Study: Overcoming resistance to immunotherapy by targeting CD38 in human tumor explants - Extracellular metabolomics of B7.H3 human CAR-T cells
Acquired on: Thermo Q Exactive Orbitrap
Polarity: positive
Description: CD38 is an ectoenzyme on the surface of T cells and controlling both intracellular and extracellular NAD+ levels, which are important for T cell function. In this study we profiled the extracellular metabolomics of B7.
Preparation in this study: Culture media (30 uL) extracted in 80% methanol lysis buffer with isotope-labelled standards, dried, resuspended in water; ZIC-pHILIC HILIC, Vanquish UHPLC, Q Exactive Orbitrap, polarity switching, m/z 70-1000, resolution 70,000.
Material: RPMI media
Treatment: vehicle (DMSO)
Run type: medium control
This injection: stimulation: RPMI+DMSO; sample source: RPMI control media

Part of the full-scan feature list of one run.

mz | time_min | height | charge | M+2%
249.135 | 2.17 | 3.3e6 | - | -
321.091 | 2.17 | 2.2e6 | - | -
339.155 | 2.17 | 1.4e6 | - | -
212.165 | 2.17 | 1.3e6 | - | -
226.071 | 2.17 | 1.1e6 | - | -
293.113 | 2.17 | 1.1e6 | - | -
534.313 | 2.17 | 8.6e5 | - | -
225.124 | 2.17 | 8.3e5 | - | -
510.320 | 2.17 | 8.0e5 | - | -
165.113 | 2.17 | 7.8e5 | - | -
373.083 | 2.17 | 7.0e5 | - | -
267.160 | 2.17 | 6.2e5 | - | -
155.107 | 2.17 | 5.4e5 | - | -
316.248 | 2.17 | 5.4e5 | - | -
293.149 | 2.17 | 5.3e5 | - | -
368.095 | 2.17 | 5.1e5 | - | -
275.139 | 2.17 | 4.9e5 | - | -
230.129 | 2.17 | 4.7e5 | - | -
582.304 | 2.17 | 4.7e5 | - | -
625.320 | 2.17 | 4.6e5 | - | -
267.077 | 2.17 | 4.5e5 | - | -
154.123 | 2.17 | 4.0e5 | - | -
364.133 | 2.17 | 4.0e5 | - | -
212.101 | 2.18 | 1.7e6 | - | -
490.287 | 2.18 | 1.5e6 | - | -
299.149 | 2.18 | 1.2e6 | - | -
466.317 | 2.18 | 1.1e6 | - | -
249.124 | 2.18 | 1.1e6 | - | -
229.155 | 2.18 | 1.0e6 | - | -
233.124 | 2.18 | 1.0e6 | - | -
305.157 | 2.18 | 9.9e5 | - | -
135.081 | 2.18 | 9.5e5 | - | -
302.233 | 2.18 | 9.4e5 | - | -
620.364 | 2.18 | 9.3e5 | - | -
155.118 | 2.18 | 9.3e5 | - | -
293.096 | 2.18 | 8.1e5 | - | -
198.113 | 2.18 | 8.0e5 | - | -
235.054 | 2.18 | 7.5e5 | - | -
237.160 | 2.18 | 7.4e5 | - | -
606.349 | 2.18 | 6.9e5 | - | -
368.127 | 2.18 | 6.0e5 | - | -
248.103 | 2.18 | 5.9e5 | - | -
255.159 | 2.18 | 5.3e5 | - | -
321.131 | 2.18 | 5.2e5 | - | -
260.113 | 2.18 | 5.2e5 | - | -
297.102 | 2.18 | 5.1e5 | - | -
193.134 | 2.18 | 5.1e5 | - | -
230.175 | 2.18 | 5.1e5 | - | -
165.076 | 2.18 | 4.8e5 | - | -
179.128 | 2.18 | 4.6e5 | - | -
265.155 | 2.18 | 4.5e5 | - | -
235.133 | 2.18 | 4.4e5 | - | -
126.092 | 2.18 | 4.3e5 | - | -
230.139 | 2.18 | 4.0e5 | - | -
402.234 | 2.20 | 3.0e6 | 1 | -
545.208 | 2.20 | 2.9e6 | 1 | -
466.201 | 2.20 | 2.8e6 | 1 | -
216.123 | 2.20 | 2.6e6 | - | -
274.108 | 2.20 | 2.2e6 | - | -
446.260 | 2.20 | 2.1e6 | - | -
287.233 | 2.20 | 2.0e6 | - | -
225.087 | 2.20 | 1.8e6 | - | -
174.149 | 2.20 | 1.6e6 | - | -
325.103 | 2.20 | 1.5e6 | - | -
231.113 | 2.20 | 1.3e6 | - | -
288.217 | 2.20 | 1.2e6 | - | -
261.131 | 2.20 | 1.1e6 | - | -
250.108 | 2.20 | 1.1e6 | - | -
281.096 | 2.20 | 9.7e5 | - | -
262.151 | 2.20 | 9.6e5 | - | -
222.113 | 2.20 | 9.3e5 | - | -
347.104 | 2.20 | 8.9e5 | - | -
284.133 | 2.20 | 7.1e5 | - | -
247.119 | 2.20 | 5.9e5 | - | -
578.317 | 2.20 | 5.5e5 | - | -
265.130 | 2.20 | 5.3e5 | - | -
198.149 | 2.20 | 5.1e5 | - | -
167.107 | 2.20 | 4.9e5 | - | -
220.043 | 2.20 | 4.5e5 | - | -
278.114 | 2.20 | 4.4e5 | - | -
244.082 | 2.20 | 4.1e5 | - | -
188.093 | 2.20 | 4.1e5 | - | -
168.113 | 2.20 | 3.9e5 | - | -
145.097 | 2.20 | 3.9e5 | - | -
295.165 | 2.20 | 3.8e5 | - | -
281.175 | 2.20 | 3.8e5 | - | -
215.139 | 2.22 | 1.9e6 | - | -
137.082 | 2.22 | 1.7e6 | - | -
151.087 | 2.22 | 1.7e6 | - | -
566.137 | 2.22 | 1.0e6 | - | -
341.171 | 2.22 | 8.1e5 | - | -
476.093 | 2.22 | 7.8e5 | - | -
163.098 | 2.22 | 7.3e5 | - | -
154.098 | 2.22 | 7.3e5 | - | -
291.134 | 2.22 | 6.8e5 | - | -
136.087 | 2.22 | 6.7e5 | - | -
123.067 | 2.22 | 6.1e5 | - | -
390.089 | 2.22 | 5.6e5 | - | -
169.109 | 2.22 | 5.4e5 | - | -
261.122 | 2.22 | 5.4e5 | - | -
